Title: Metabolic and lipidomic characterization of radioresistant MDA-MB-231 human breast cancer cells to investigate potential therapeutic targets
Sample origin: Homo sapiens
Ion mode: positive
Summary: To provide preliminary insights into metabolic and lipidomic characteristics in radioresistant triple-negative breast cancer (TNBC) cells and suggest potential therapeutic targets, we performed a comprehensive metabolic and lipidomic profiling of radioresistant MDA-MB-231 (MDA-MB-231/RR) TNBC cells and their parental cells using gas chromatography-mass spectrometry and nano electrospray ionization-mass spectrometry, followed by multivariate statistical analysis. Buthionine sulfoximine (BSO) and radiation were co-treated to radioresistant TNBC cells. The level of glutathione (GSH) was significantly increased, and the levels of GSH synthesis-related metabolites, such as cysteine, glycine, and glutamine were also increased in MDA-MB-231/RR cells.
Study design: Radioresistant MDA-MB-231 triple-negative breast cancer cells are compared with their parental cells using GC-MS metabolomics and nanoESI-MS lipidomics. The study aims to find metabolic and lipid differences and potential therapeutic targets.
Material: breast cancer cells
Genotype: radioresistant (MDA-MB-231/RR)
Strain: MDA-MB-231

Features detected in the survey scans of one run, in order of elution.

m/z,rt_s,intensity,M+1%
597.0,60,2.1e4,-
960.1,60,2.0e4,-
814.6,60,3.5e4,-
746.8,60,2.5e4,65
671.1,60,2.3e4,-
733.8,60,3.4e4,75
1041.5,60,2.6e4,-
687.2,60,2.4e4,-
831.0,60,2.2e4,-
628.8,60,2.1e4,-
537.1,60,2.1e4,-
798.3,60,2.0e4,-
720.6,60,3.9e4,-
809.1,60,2.7e4,-
575.4,60,2.6e4,-
778.2,60,2.0e4,-
1036.2,60,3.6e4,-
606.9,60,2.8e4,-
821.1,60,2.7e4,-
718.5,60,2.4e4,-
616.7,60,2.2e4,-
984.7,60,2.1e4,-
576.6,60,4.2e4,-
703.5,60,3.3e4,-
775.0,60,3.2e4,-
641.2,60,2.5e4,-
616.9,60,2.4e4,-
531.7,60,2.3e4,-
1041.6,60,2.2e4,-
793.4,60,2.2e4,-
598.9,60,2.0e4,-
797.3,60,2.0e4,-
1014.5,60,3.2e4,-
625.9,60,3.2e4,-
622.7,60,2.5e4,-
590.7,60,2.5e4,-
772.5,60,2.2e4,-
744.5,60,2.2e4,-
835.4,60,2.2e4,-
820.8,61,3.0e4,-
624.4,61,2.7e4,-
590.4,61,2.6e4,-
792.4,61,2.6e4,-
480.7,61,2.3e4,-
706.4,61,2.1e4,-
734.5,61,3.2e4,-
685.1,61,3.1e4,-
986.6,61,2.5e4,-
686.6,61,2.1e4,-
613.4,61,2.0e4,-
821.5,61,3.2e4,-
816.2,61,3.2e4,-
832.4,61,2.8e4,-
639.3,61,2.2e4,-
825.3,61,2.2e4,-
707.5,61,2.1e4,-
721.4,61,3.0e4,-
688.1,61,2.2e4,62
815.3,61,3.6e4,-
932.0,61,3.0e4,-
640.5,61,2.6e4,-
704.5,61,2.3e4,-
1169.4,61,2.3e4,-
600.8,61,2.1e4,-
705.5,61,2.1e4,-
896.0,61,3.8e4,-
609.7,61,3.6e4,-
790.5,61,3.0e4,-
944.1,61,2.3e4,-
783.8,61,2.2e4,-
768.7,61,2.1e4,-
611.3,61,3.8e4,-
1038.0,61,2.2e4,85
1042.3,61,2.1e4,76
827.3,61,2.1e4,-
621.4,61,2.0e4,-
624.9,61,3.5e4,-
613.2,61,2.7e4,-
564.3,61,2.4e4,-
777.3,61,2.2e4,-
677.0,61,2.2e4,-
748.4,61,2.1e4,-
820.4,62,4.3e4,-
824.8,62,2.2e4,-
773.6,62,2.1e4,-
1065.1,62,2.0e4,-
592.5,62,3.6e4,-
833.0,62,3.3e4,-
563.5,62,3.2e4,-
1009.6,62,4.4e4,-
579.3,62,3.6e4,-
480.6,62,2.9e4,-
796.5,62,2.8e4,-
612.9,62,2.6e4,-
597.1,62,2.4e4,-
813.2,62,2.2e4,-
811.1,62,2.1e4,-
703.6,62,3.4e4,-
532.4,62,2.7e4,-
836.4,62,2.1e4,80
578.9,62,4.0e4,-
577.5,62,3.1e4,-
824.3,62,3.0e4,-
585.0,62,2.7e4,-
810.0,62,2.1e4,-
614.9,62,2.7e4,-
797.3,62,2.6e4,-
484.9,62,2.4e4,-
538.1,62,2.3e4,-
1014.2,62,3.6e4,-
611.9,62,3.0e4,-
734.7,62,2.7e4,-
704.7,62,2.7e4,-
784.2,62,2.4e4,-
832.7,63,3.0e4,-
822.7,63,2.3e4,-
1033.1,63,2.0e4,-
639.4,63,2.0e4,-
1036.1,63,2.9e4,-
627.2,63,2.3e4,-
732.1,63,2.1e4,-
606.8,63,2.1e4,-
607.4,63,2.0e4,-
815.1,63,3.7e4,-
596.2,63,2.7e4,-
810.6,63,2.6e4,-
809.4,63,2.5e4,-
623.2,63,2.4e4,-
575.4,63,2.3e4,-
735.4,63,2.2e4,-
594.5,63,4.2e4,-
814.5,63,3.3e4,-
1009.8,63,2.8e4,-
565.0,63,2.4e4,-
805.0,63,3.8e4,65
1168.5,63,2.6e4,-
643.0,63,2.2e4,-
782.5,63,4.0e4,-
746.5,63,3.1e4,-
848.4,63,2.3e4,-
987.3,63,2.1e4,-
805.3,63,3.4e4,-
823.2,63,3.0e4,-
814.1,63,2.4e4,-
744.4,63,2.2e4,-
522.7,63,2.2e4,-
794.7,63,2.1e4,-
577.0,63,3.9e4,-
734.5,63,3.2e4,67
580.5,63,2.6e4,-
769.5,63,2.6e4,69
686.1,63,2.3e4,-
630.8,63,2.0e4,-
532.2,64,3.8e4,-
537.2,64,2.9e4,-
985.9,64,2.8e4,-
581.0,64,2.8e4,56
615.1,64,2.5e4,-
840.8,64,2.1e4,-
671.4,64,2.1e4,-
1015.5,64,2.1e4,-
895.8,64,3.3e4,-
1035.2,64,3.1e4,-
703.5,64,2.7e4,-
485.2,64,2.3e4,-
730.5,64,2.2e4,-
1037.7,64,2.2e4,-
778.4,64,2.0e4,-
830.5,64,2.0e4,-
768.5,64,3.5e4,-
811.5,64,2.6e4,-
616.1,64,2.4e4,-
1037.1,64,2.3e4,76
685.0,64,2.2e4,-
748.8,64,2.1e4,-
693.0,64,2.0e4,-
611.7,64,3.0e4,-
812.4,64,3.0e4,-
758.0,64,3.0e4,-
1014.9,64,2.3e4,-
793.3,64,2.1e4,-
663.2,64,2.1e4,-
612.6,64,2.9e4,-
1168.6,64,2.2e4,-
644.2,64,2.1e4,-
773.0,64,2.1e4,-
680.9,64,2.0e4,-
609.7,64,3.7e4,-
816.2,64,3.2e4,-
537.1,64,2.6e4,-
796.0,64,2.6e4,-
687.3,64,2.4e4,-
825.9,64,2.2e4,-
608.2,64,4.2e4,-
594.4,64,4.2e4,-
576.1,64,3.3e4,-
611.5,64,3.2e4,-
590.8,64,2.7e4,-
622.9,64,2.1e4,-
760.0,65,4.4e4,-
758.2,65,3.8e4,-
782.6,65,3.3e4,-
580.0,65,2.4e4,-
565.2,65,2.1e4,-
811.6,65,2.0e4,-
834.5,65,2.0e4,-
984.8,65,2.0e4,-
785.7,65,3.7e4,-
759.7,65,3.3e4,-
1036.5,65,2.9e4,97
607.2,65,2.7e4,-
590.3,65,2.4e4,-
747.3,65,2.1e4,-
593.3,65,4.1e4,-
576.4,65,3.8e4,-
585.1,65,3.0e4,-
627.2,65,3.0e4,60
823.9,65,2.4e4,-
678.2,65,2.3e4,-
677.1,65,2.0e4,-
685.4,65,2.0e4,-
643.1,65,2.0e4,-
789.6,65,4.3e4,-
797.8,65,2.9e4,-
748.4,65,2.7e4,-
1040.7,65,2.2e4,-
626.6,65,2.1e4,-
595.8,65,3.7e4,-
532.1,65,3.6e4,-
1036.1,65,3.2e4,-
562.8,65,3.1e4,-
828.6,65,2.6e4,-
808.2,65,2.3e4,-
1068.6,65,2.0e4,-
563.1,65,4.4e4,-
814.8,65,3.2e4,-
623.8,65,2.4e4,-
835.2,65,2.3e4,-
809.6,65,2.3e4,-
598.8,65,2.2e4,-
676.5,65,2.2e4,-
591.6,65,2.0e4,-
762.7,65,3.2e4,48
777.2,65,3.0e4,-
810.5,65,2.6e4,-
795.4,65,2.3e4,-
484.7,65,2.0e4,-
576.6,66,4.0e4,-
508.6,66,3.4e4,-
895.7,66,3.3e4,-
625.8,66,2.5e4,-
806.3,66,2.5e4,-
831.3,66,2.4e4,-
747.4,66,2.2e4,76
631.0,66,2.1e4,-
704.4,66,2.7e4,64
783.4,66,2.6e4,-
615.0,66,2.4e4,-
485.0,66,2.3e4,-
813.5,66,2.3e4,-
627.6,66,2.2e4,-
594.2,66,4.2e4,-
612.2,66,3.3e4,-
624.9,66,3.2e4,-
766.4,66,2.2e4,-
752.4,66,2.1e4,-
946.6,66,2.0e4,-
774.9,66,3.0e4,-
759.1,66,3.4e4,-
798.7,66,3.4e4,-
768.4,66,2.9e4,-
782.8,66,2.7e4,-
808.5,66,2.5e4,-
684.2,66,2.4e4,-
763.5,66,2.2e4,-
564.3,66,2.8e4,-
834.9,66,2.8e4,-
585.4,66,2.3e4,-
522.5,66,2.1e4,-
829.6,66,2.0e4,-
1009.5,66,4.2e4,-
747.4,66,2.6e4,-
596.2,66,2.6e4,-
720.4,66,4.4e4,-
832.0,66,2.8e4,-
597.0,66,2.4e4,-
624.1,66,2.3e4,-
623.4,66,2.2e4,-
578.2,67,4.3e4,-
734.6,67,3.4e4,-
622.6,67,2.3e4,-
831.0,67,2.0e4,-
759.9,67,3.8e4,-
622.9,67,2.4e4,-
522.9,67,2.2e4,54
585.1,67,3.1e4,-
816.4,67,2.5e4,-
792.9,67,2.2e4,-
836.2,67,2.2e4,-
680.0,67,2.1e4,-
688.2,67,2.1e4,-
607.7,67,3.1e4,-
772.8,67,2.5e4,-
985.8,67,2.3e4,-
1016.8,67,2.2e4,-
533.1,67,2.1e4,-
522.1,67,2.0e4,-
785.8,67,3.8e4,-
613.1,67,2.8e4,-
626.9,67,2.6e4,-
703.9,67,2.2e4,66
594.0,67,3.1e4,-
896.4,67,2.9e4,-
1037.5,67,2.5e4,-
822.1,67,2.0e4,-
772.4,67,2.0e4,-
641.1,67,2.7e4,51
565.3,67,2.7e4,-
685.6,67,2.4e4,-
1043.4,68,3.5e4,-
799.1,68,3.1e4,-
1034.8,68,2.8e4,-
706.6,68,2.1e4,-
1039.4,68,2.0e4,-
1007.4,68,2.0e4,-
1009.5,68,4.2e4,-
1014.3,68,4.0e4,-
816.6,68,3.4e4,-
1036.5,68,2.4e4,74
835.6,68,2.2e4,-
580.8,68,2.1e4,-
719.4,68,2.0e4,-
784.5,68,3.4e4,-
625.1,68,2.6e4,-
825.8,68,2.3e4,75
834.9,68,2.2e4,-
1016.4,68,2.0e4,-
1034.0,68,2.0e4,-
608.4,68,4.4e4,-
785.4,68,3.6e4,-
768.4,68,3.2e4,73
794.5,68,2.5e4,-
719.7,68,2.3e4,-
706.4,68,2.3e4,-
1039.3,68,2.2e4,-
686.8,68,2.1e4,-
639.2,68,2.0e4,-
532.4,68,3.2e4,-
773.8,68,2.5e4,-
598.7,68,2.1e4,-
686.6,68,2.0e4,-
759.9,68,4.4e4,-
609.7,68,3.8e4,-
985.3,68,3.2e4,74
592.1,68,2.9e4,-
687.7,68,2.2e4,-
1056.5,68,2.0e4,-
577.8,68,3.5e4,-
750.3,68,2.2e4,-
733.0,68,2.2e4,-
680.2,68,2.1e4,-
816.0,68,3.1e4,-
576.1,68,2.9e4,-
784.4,68,2.8e4,-
894.5,68,2.4e4,-
793.3,68,2.2e4,-
687.5,69,2.7e4,-
777.3,69,2.5e4,-
721.4,69,2.4e4,-
744.5,69,2.2e4,-
504.5,69,2.1e4,-
610.4,69,4.2e4,-
627.0,69,3.8e4,-
585.0,69,3.0e4,-
1168.1,69,2.9e4,84
805.8,69,2.5e4,-
643.1,69,2.1e4,-
797.4,69,2.3e4,-
758.2,69,3.8e4,-
720.2,69,3.4e4,-
959.9,69,2.1e4,62
830.1,69,2.0e4,-
702.3,69,2.0e4,-
814.7,69,3.7e4,-
733.6,69,3.5e4,-
895.2,69,2.9e4,-
597.0,69,2.3e4,-
748.4,69,2.1e4,-
630.5,69,2.0e4,-
815.3,69,3.4e4,-
625.2,69,3.2e4,-
783.5,69,3.0e4,-
592.2,69,2.8e4,-
684.1,69,2.2e4,-
750.2,69,2.1e4,-
782.6,69,3.7e4,-
591.8,69,2.3e4,-
1026.3,69,2.1e4,63
778.5,70,2.3e4,-
1168.3,70,2.3e4,-
